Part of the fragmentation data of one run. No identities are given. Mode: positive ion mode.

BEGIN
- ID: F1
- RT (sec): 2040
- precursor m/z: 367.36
349.3702[10000]
331.3636[2494]
123.1275[1295]
137.1179[1211]
311.2405[1161]
111.1031[809]
181.1964[640]
350.4224[568]
205.2167[565]
149.1182[552]
165.1996[388]
163.2041[385]
293.2303[359]
283.2766[359]
207.2483[351]
269.3355[347]
153.1680[336]
241.2300[319]
END

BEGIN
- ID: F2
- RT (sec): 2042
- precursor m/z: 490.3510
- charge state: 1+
473.3910[10000]
472.5621[4106]
455.3412[1919]
329.2072[1310]
434.4399[413]
433.4558[378]
432.5049[374]
END

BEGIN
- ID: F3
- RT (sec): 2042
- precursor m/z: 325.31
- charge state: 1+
325.3059[10000]
307.2986[3681]
95.0850[1243]
109.1008[971]
97.1007[877]
135.1166[710]
289.2884[703]
123.1163[606]
282.3154[549]
111.1165[543]
149.1320[539]
121.1007[456]
163.1473[346]
107.0849[329]
139.1114[321]
283.3189[292]
111.0801[279]
137.1323[236]
125.0954[230]
125.1322[222]
97.0642[221]
191.1788[207]
END

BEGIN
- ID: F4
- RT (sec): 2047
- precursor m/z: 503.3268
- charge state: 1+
447.2939[10000]
486.4169[4236]
485.5554[1329]
391.3614[782]
403.2505[375]
END

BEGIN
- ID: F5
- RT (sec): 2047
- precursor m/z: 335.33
335.3324[10000]
123.1165[1019]
109.1008[900]
167.1427[778]
111.1165[741]
317.3201[684]
95.0850[617]
191.1792[577]
125.0957[551]
149.1321[503]
137.1322[460]
151.1474[382]
97.1007[377]
97.0644[373]
125.1322[296]
107.0852[272]
121.1011[270]
165.1633[269]
135.1166[264]
139.1114[262]
177.1632[245]
163.1479[242]
END

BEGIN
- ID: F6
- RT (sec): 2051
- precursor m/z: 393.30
375.4240[10000]
376.2853[6883]
335.3323[5287]
281.1926[3785]
309.3020[2745]
149.0258[1918]
151.1353[1690]
357.3580[1600]
337.3449[1513]
365.3560[1485]
150.0807[1331]
280.2282[1258]
123.1593[1046]
165.1098[1006]
333.3860[644]
95.1308[540]
263.2377[497]
279.1826[487]
349.3906[478]
267.2939[445]
139.1181[441]
167.0743[430]
END

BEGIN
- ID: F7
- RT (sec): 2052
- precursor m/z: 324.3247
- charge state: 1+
307.3136[10000]
282.2897[6119]
279.1604[5201]
306.2326[3855]
226.1523[1759]
254.2416[1413]
95.0913[1283]
268.2666[1244]
212.1698[1114]
149.1241[1000]
240.2836[974]
137.1534[761]
111.1289[707]
184.1904[646]
123.1262[639]
135.1098[580]
163.1110[567]
205.0853[566]
151.1292[563]
191.1772[543]
165.2014[465]
153.1353[408]
END

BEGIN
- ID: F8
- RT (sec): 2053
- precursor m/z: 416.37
371.3563[10000]
398.4717[1008]
399.3188[854]
370.6931[663]
361.3350[420]
343.1359[410]
END

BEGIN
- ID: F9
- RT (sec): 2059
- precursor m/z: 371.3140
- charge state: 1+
260.1645[10000]
259.2017[6230]
129.0178[3970]
147.0319[3481]
242.1379[3008]
241.1355[1901]
130.0038[1472]
148.0332[1207]
111.0449[698]
END

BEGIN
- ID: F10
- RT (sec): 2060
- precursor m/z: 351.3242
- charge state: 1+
137.1323[10000]
123.1166[9009]
109.1009[8379]
95.0851[7671]
183.1376[5312]
113.0593[4883]
151.1478[3533]
97.1007[3425]
141.0908[2856]
165.1269[2849]
333.3140[2491]
111.1165[2458]
165.1636[2450]
137.0959[2357]
179.1791[2207]
179.1429[2158]
123.0803[1962]
151.1116[1825]
207.1737[1791]
193.1582[1771]
249.2211[1554]
121.1009[1471]
END

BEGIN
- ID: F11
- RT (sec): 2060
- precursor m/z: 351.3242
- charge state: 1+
333.3336[10000]
267.2367[1556]
207.2006[1522]
305.3133[1133]
315.3076[1112]
253.2352[1068]
183.1130[805]
239.1834[784]
225.1842[725]
249.2133[688]
295.2551[678]
123.1281[665]
165.1234[660]
281.2265[649]
137.1354[602]
193.1647[550]
211.1638[532]
197.1227[512]
151.1539[506]
109.1074[410]
235.2257[388]
169.1946[306]
END

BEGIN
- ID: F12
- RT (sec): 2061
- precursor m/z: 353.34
353.3359[10000]
109.1008[5880]
149.1322[4016]
123.1165[3462]
111.1164[3139]
151.1478[2643]
97.1007[2489]
125.0958[2315]
191.1792[2299]
335.3307[2148]
137.1323[2126]
95.0850[1908]
125.1322[1195]
317.3194[1177]
121.1010[1030]
107.0853[995]
167.1423[981]
135.1165[963]
163.1474[952]
165.1636[802]
177.1635[737]
127.1114[710]
END

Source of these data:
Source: Homo sapiens
MS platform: LTQ Orbitrap Velos
Preparation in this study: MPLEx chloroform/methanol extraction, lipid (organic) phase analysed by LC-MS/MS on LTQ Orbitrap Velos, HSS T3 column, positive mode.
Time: 36 h
Method: lipidomics, positive mode, HSS T3 column, LTQ Orbitrap Velos
Treatment: icMERS-CoV infection
Extract: MPLEx chloroform phase (lipids)
Material: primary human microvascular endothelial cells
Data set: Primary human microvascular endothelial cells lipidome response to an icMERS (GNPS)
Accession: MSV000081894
